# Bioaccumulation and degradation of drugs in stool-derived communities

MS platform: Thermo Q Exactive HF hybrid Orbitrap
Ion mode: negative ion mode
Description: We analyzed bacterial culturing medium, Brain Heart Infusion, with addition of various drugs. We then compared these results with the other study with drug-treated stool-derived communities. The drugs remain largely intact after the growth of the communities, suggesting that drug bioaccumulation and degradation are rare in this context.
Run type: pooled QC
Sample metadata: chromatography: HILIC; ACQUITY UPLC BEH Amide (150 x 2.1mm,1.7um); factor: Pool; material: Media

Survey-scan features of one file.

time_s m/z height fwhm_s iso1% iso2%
142 140.985 1.2e5 3 - -
143 527.248 9.3e5 2 27 -
143 256.059 8.1e5 2 - -
143 265.989 8.0e5 2 - -
143 71.013 6.4e5 4 - -
143 210.088 5.6e5 2 - -
143 336.170 5.5e5 2 13 29
143 360.131 5.3e5 2 - -
143 61.987 5.3e5 3 - -
143 361.107 4.7e5 2 18 -
143 480.257 4.1e5 3 - -
143 364.188 4.0e5 3 32 -
143 348.160 4.0e5 3 - -
143 448.231 3.9e5 2 - -
143 360.099 3.8e5 2 - -
143 201.088 3.8e5 2 - -
143 377.193 3.5e5 3 - -
143 242.052 3.5e5 2 - -
143 401.241 3.5e5 2 - -
143 491.194 3.3e5 2 - -
143 128.071 3.0e5 3 - -
143 317.021 2.9e5 2 - -
143 356.138 2.7e5 2 - -
143 284.071 2.7e5 2 - -
143 267.986 2.7e5 2 - -
143 272.125 2.6e5 3 - -
143 172.061 2.4e5 3 - -
143 334.177 2.4e5 2 - -
143 352.164 2.3e5 2 - -
143 258.056 2.3e5 3 - -
143 301.141 2.1e5 2 - -
143 231.099 2.1e5 3 - -
143 160.841 2.1e5 2 - -
143 180.899 2.0e5 3 - -
143 235.072 1.9e5 2 - -
143 454.267 1.8e5 2 - -
143 427.256 1.7e5 8 - -
143 385.246 1.7e5 2 - -
143 492.258 1.7e5 2 - -
143 289.141 1.5e5 3 - -
143 461.241 1.5e5 3 - -
143 274.022 1.4e5 3 - -
143 94.980 1.4e5 3 - -
143 240.099 1.4e5 2 - -
143 218.103 1.4e5 2 - -
143 362.136 1.3e5 4 - -
143 171.077 1.3e5 3 - -
143 424.122 1.2e5 3 - -
143 284.125 1.2e6 2 13 -
143 266.088 9.0e5 2 - -
143 296.099 8.4e5 2 10 -
143 254.067 6.3e5 2 18 -
143 406.105 5.8e5 2 - -
143 545.283 5.6e5 3 - -
143 189.040 5.3e5 2 - -
143 366.046 4.8e5 2 - -
143 354.126 3.7e5 2 - -
143 350.172 3.4e5 2 - -
143 226.065 3.0e5 2 - -
143 220.082 2.9e5 2 - -
143 395.167 2.8e5 2 - -
143 275.089 2.6e5 3 - -
143 324.193 2.5e5 3 - -
143 537.305 2.5e5 2 - -
143 371.230 2.4e5 3 - -
143 501.305 2.1e5 2 - -
143 286.141 1.9e5 3 - -
143 74.024 1.7e5 2 - -
143 399.188 1.7e5 3 - -
143 615.316 1.5e5 2 - -
143 174.077 1.4e5 3 - -
143 440.252 1.4e5 6 - -
143 429.272 1.3e5 3 - -
143 241.010 1.2e5 6 - -
143 159.029 1.2e5 5 - -
143 174.040 7.6e5 5 - -
143 551.284 6.9e5 2 21 -
143 356.183 6.7e5 3 11 -
143 279.135 6.2e5 3 - -
143 364.128 5.1e5 4 18 32
143 201.124 4.8e5 2 - -
143 819.427 3.8e5 3 47 -
143 283.069 3.7e5 2 - -
143 387.150 3.6e5 2 16 -
143 313.114 3.3e5 6 14 -
143 453.236 2.4e5 2 - -
143 311.108 1.9e5 2 - -
143 211.072 1.7e5 3 - -
143 334.076 1.2e5 3 - -
143 498.213 1.2e5 1 - -
144 427.176 1.1e6 3 19 -
144 241.094 5.3e5 4 - -
144 399.164 4.2e5 2 - -
144 273.089 3.6e5 2 - -
144 393.201 2.3e5 2 - -
144 152.048 1.2e5 3 - -
144 202.072 4.1e5 4 - -
144 137.986 2.6e5 3 - -
144 525.305 1.4e5 2 - -
144 367.154 1.4e5 2 - -
144 264.055 1.3e5 4 - -
145 574.336 1.4e6 4 33 6
145 190.928 9.9e5 4 - -
145 406.220 9.0e5 2 17 -
145 188.056 8.0e5 6 - -
145 226.131 6.0e5 2 - -
145 534.297 3.2e5 2 - -
145 514.325 1.5e5 2 - -
145 272.137 1.4e5 2 - -
145 310.078 8.7e5 3 12 -
145 573.362 7.9e5 2 34 -
145 502.325 5.5e5 2 31 -
145 146.938 5.4e5 7 - -
145 157.061 3.3e5 3 - -
145 417.199 2.7e5 2 - -
145 368.120 2.1e5 3 - -
145 298.177 1.8e5 5 - -
145 329.133 1.5e5 2 - -
146 728.346 8.7e5 2 32 -
146 219.044 6.8e5 3 - -
146 349.173 4.5e5 2 - -
146 633.326 4.2e5 4 37 -
146 100.003 2.0e5 3 - -
146 251.117 1.9e5 2 - -
146 337.126 1.8e5 3 - -
146 335.183 1.8e5 2 - -
146 202.997 1.7e5 2 - -
146 374.087 1.6e5 2 - -
146 369.214 1.5e5 2 - -
146 387.225 7.5e5 2 19 -
146 146.045 6.3e5 2 - -
146 241.083 2.8e5 3 - -
146 370.137 2.4e5 3 - -
146 399.108 1.9e5 3 - -
146 513.305 1.9e5 2 - -
146 134.864 1.7e5 6 - -
146 326.109 1.6e5 2 - -
146 126.055 1.3e5 4 - -
146 144.991 1.3e5 10 - -
146 243.099 1.3e5 4 - -
146 803.379 1.2e5 2 - -
146 111.019 1.3e6 2 - -
146 328.107 1.1e6 2 14 -
146 242.052 1.0e6 4 10 -
146 448.231 6.6e5 3 28 -
146 355.162 6.3e5 2 19 -
146 301.141 5.6e5 2 - -
146 397.020 5.3e5 2 - -
146 343.199 3.7e5 3 18 -
146 367.105 3.5e5 3 - -
146 176.002 3.3e5 3 - -
146 201.051 3.1e5 5 - -
146 283.945 3.0e5 2 - -
146 237.099 3.0e5 2 - -
146 369.178 3.0e5 4 21 -
146 274.120 2.9e5 2 - -
146 98.024 2.9e5 3 - -
146 516.250 2.8e5 2 - -
146 191.019 2.6e5 3 - -
146 193.073 2.6e5 2 - -
146 335.074 2.5e5 2 - -
146 201.088 2.3e5 4 - -
146 471.283 2.3e5 2 - -
146 371.230 2.2e5 4 - -
146 345.130 2.0e5 3 - -
146 272.125 2.0e5 2 - -
146 287.968 1.6e5 2 - -
146 401.241 1.6e5 3 - -
146 373.173 1.6e5 3 - -
146 492.257 1.6e5 2 - -
146 484.278 1.5e5 3 - -
146 185.093 1.5e5 1 - -
146 157.025 1.5e5 2 - -
146 240.099 1.5e5 3 - -
146 158.045 1.4e5 8 - -
146 284.045 1.4e5 4 - -
146 387.061 1.4e5 3 - -
146 179.010 1.3e5 2 - -
146 273.109 1.3e5 3 - -
146 413.241 1.2e5 3 - -
146 357.178 1.2e5 2 - -
147 415.173 1.3e6 2 19 -
147 293.974 1.1e6 3 8 -
147 68.995 9.4e5 10 - -
147 61.987 8.9e5 3 - -
147 259.049 8.1e5 3 - -
147 287.125 7.4e5 2 10 -
147 71.013 7.1e5 4 - -
147 277.119 5.9e5 3 19 -
147 78.985 5.3e5 2 - -
147 302.136 4.8e5 3 - -
147 351.060 3.7e5 2 - -
147 156.093 3.5e5 3 - -
147 304.133 3.1e5 2 - -
147 219.077 2.9e5 2 - -
147 147.029 2.3e5 4 - -
147 442.268 2.3e5 2 - -
147 257.114 2.2e5 4 - -
147 362.176 2.1e5 2 - -
147 294.083 2.0e5 2 - -
147 617.277 2.0e5 3 - -
147 793.411 1.9e5 2 - -
147 218.067 1.9e5 4 - -
147 274.093 1.9e5 3 - -
147 334.978 1.8e5 2 - -
147 429.199 1.6e5 2 - -
147 249.019 1.6e5 4 - -
147 252.994 1.5e5 3 - -
147 391.139 1.3e5 2 - -
147 187.941 1.2e6 3 - -
147 231.099 8.1e5 2 9 6
147 232.931 6.7e5 3 - -
147 445.183 5.6e5 2 23 -
147 756.395 4.7e5 3 50 13
147 229.937 3.3e5 3 - -
147 243.062 2.2e5 2 - -
147 188.941 1.4e5 3 - -
147 175.024 1.4e5 3 - -
147 246.062 1.2e5 2 - -
148 187.072 6.1e5 3 12 -
148 366.180 5.2e5 3 17 34
148 510.267 4.1e5 3 25 -
148 272.162 3.3e5 3 18 -
148 267.010 1.8e5 4 - -
148 233.930 1.7e5 3 - -
148 227.078 1.4e5 2 - -
148 367.136 1.2e5 2 - -
148 142.050 1.0e6 2 - -
148 279.135 5.8e5 2 20 -
148 322.114 5.6e5 2 - -
148 174.077 1.7e5 3 - -
148 323.102 1.7e5 2 - -
148 235.926 1.5e5 4 - -
148 444.197 1.3e5 2 - -
148 217.083 1.2e5 2 - -
149 216.087 1.4e6 3 - -
149 177.040 3.5e5 3 - -
149 245.096 3.5e5 3 - -
149 363.178 3.5e5 3 - -
149 376.188 3.1e5 4 - -
149 144.077 2.9e5 2 - -
149 235.003 2.2e5 4 - -
149 501.199 2.2e5 2 - -
149 236.093 1.9e5 2 - -
149 316.115 1.8e5 3 - -
149 459.199 1.6e5 3 - -
149 470.262 1.5e5 3 - -
149 272.024 1.5e5 2 - -
149 233.936 1.5e5 3 - -
149 217.013 1.3e5 4 - -
149 221.093 1.2e6 3 13 -
149 365.120 1.0e6 2 10 -
149 409.147 9.6e5 2 - -
149 305.081 9.5e5 1 - -
149 401.157 5.0e5 2 - -
149 88.039 4.5e5 2 - -
149 134.046 4.4e5 5 - -
149 117.928 4.0e5 3 - -
149 201.957 3.4e5 2 - -
149 131.045 3.0e5 2 - -
149 319.097 2.9e5 1 - -
149 657.326 2.8e5 2 28 -
149 284.162 2.3e5 3 - -
149 444.247 2.2e5 2 - -
149 260.104 2.0e5 2 - -
149 170.045 1.9e5 2 - -
149 409.246 1.9e5 5 - -
149 488.273 1.8e5 2 - -
149 215.093 1.6e5 3 - -
149 329.008 1.6e5 2 - -
149 224.067 1.5e5 3 - -
149 114.933 1.4e5 3 - -
149 314.136 1.4e5 5 - -
149 118.923 1.4e5 2 - -
149 393.188 1.3e6 2 17 -
149 297.070 4.3e5 2 - -
149 326.125 2.7e5 3 - -
149 333.131 2.3e5 3 - -
149 253.044 2.2e5 1 - -
149 102.019 1.4e5 12 - -
149 98.971 1.4e5 5 - -
150 71.013 1.1e6 2 - -
150 129.936 5.4e5 3 - -
150 269.112 5.3e5 4 9 -
150 187.022 3.5e5 3 - -
150 266.088 3.2e5 2 - -
150 179.012 2.6e5 2 - -
150 252.099 2.1e5 2 - -
150 174.926 1.8e5 2 - -
150 261.979 1.7e5 3 - -
150 281.112 1.4e5 3 - -
150 523.253 2.0e5 3 - -
151 725.376 1.8e5 2 102 -
151 289.081 1.8e5 2 - -
151 724.874 1.3e6 3 15 -
151 248.054 1.3e6 2 9 -
151 792.862 9.4e5 3 13 -
151 316.042 7.8e5 2 15 -
151 267.060 6.1e5 2 - -
151 690.880 5.8e5 3 - -
151 758.867 4.9e5 3 - -
151 860.849 4.2e5 3 - -
151 826.856 3.9e5 3 - -
151 384.029 3.4e5 2 - -
151 335.048 3.3e5 2 - -
151 102.956 2.3e5 4 - -
151 894.843 2.2e5 2 - -
151 452.017 2.2e5 2 - -
151 691.382 1.5e5 2 - -
151 520.004 1.3e5 2 - -
151 759.369 1.3e5 2 - -
151 212.115 1.3e5 3 - -
151 62.240 1.3e5 3 - -
152 184.058 3.8e5 2 - -
152 622.892 2.4e5 3 - -
152 84.990 1.3e5 3 - -
152 228.049 2.0e5 3 - -
152 112.648 1.4e5 3 - -
152 353.094 1.2e5 2 - -
152 132.923 1.1e6 3 - -
152 116.920 8.8e5 3 - -
152 323.084 5.1e5 2 - -
152 113.925 3.8e5 3 - -
152 391.071 2.3e5 2 - -
152 215.997 1.6e5 3 - -
152 146.921 1.6e5 3 - -
152 367.110 1.5e5 2 - -
152 133.923 1.3e5 3 - -
152 287.069 1.2e5 3 - -
153 173.926 1.1e6 7 - -
153 160.061 1.1e6 4 8 -
153 101.933 8.3e5 3 - -
153 473.208 6.2e5 3 27 -
153 145.923 4.8e5 4 - -
153 475.182 4.7e5 3 - -
153 299.123 4.3e5 3 - -
153 98.938 3.6e5 5 - -
153 129.936 3.6e5 7 - -
153 285.107 2.9e5 5 - -
153 671.936 2.8e5 2 - -
153 156.077 2.2e5 3 - -
153 117.918 2.1e5 5 - -
153 400.220 2.0e5 3 - -
153 102.931 1.9e5 5 - -
153 489.236 1.9e5 3 - -
153 174.926 1.8e5 5 - -
153 495.190 1.7e5 3 - -
153 739.923 1.7e5 2 - -
153 360.128 1.4e5 3 - -
153 543.169 1.2e5 2 - -
153 624.265 1.2e5 3 - -
153 105.018 1.4e6 2 - -
153 399.985 1.2e6 3 - -
153 227.077 1.1e6 2 - -
153 467.973 7.6e5 2 - -
153 535.960 4.9e5 2 - -
153 603.948 4.7e5 2 - -
153 370.162 3.9e5 3 - -
153 223.083 3.1e5 4 - -
153 512.273 2.1e5 3 - -
153 209.066 1.4e5 2 - -
154 499.205 4.3e5 3 - -
154 483.022 3.7e5 2 - -
154 201.981 3.3e5 2 - -
154 316.188 3.2e5 3 - -
154 272.162 2.8e5 4 - -
154 551.010 2.4e5 2 - -
154 340.125 1.9e5 2 - -
154 338.134 1.9e5 2 - -
154 270.146 1.7e5 3 - -
154 219.081 1.3e6 3 - -
154 506.237 1.2e6 3 30 -
154 124.007 9.3e5 2 - -
154 347.047 9.3e5 2 - -
154 381.188 8.1e5 2 20 -
154 356.146 5.5e5 4 18 -
154 415.035 5.2e5 2 - -
154 256.044 5.0e5 2 - -
154 399.144 4.4e5 2 - -
154 305.018 4.0e5 2 - -
154 358.199 3.5e5 3 - -
154 569.259 2.8e5 2 - -
154 143.118 2.3e5 2 - -
154 369.188 2.1e5 2 - -
154 146.082 2.0e5 8 - -
154 314.172 2.0e5 5 - -
154 295.065 1.8e5 2 - -
154 341.183 1.7e5 5 - -
155 411.199 1.0e6 2 15 -
155 77.024 1.0e6 2 - -
155 77.026 9.1e5 2 - -
155 338.110 8.2e5 2 - -
155 129.032 7.3e5 2 - -
155 173.056 6.8e5 2 - -
155 602.284 6.2e5 2 41 -
155 201.051 4.9e5 2 - -
155 170.045 4.9e5 2 - -
155 127.629 4.2e5 2 - -
155 128.442 3.8e5 2 - -
155 369.214 2.8e5 2 - -
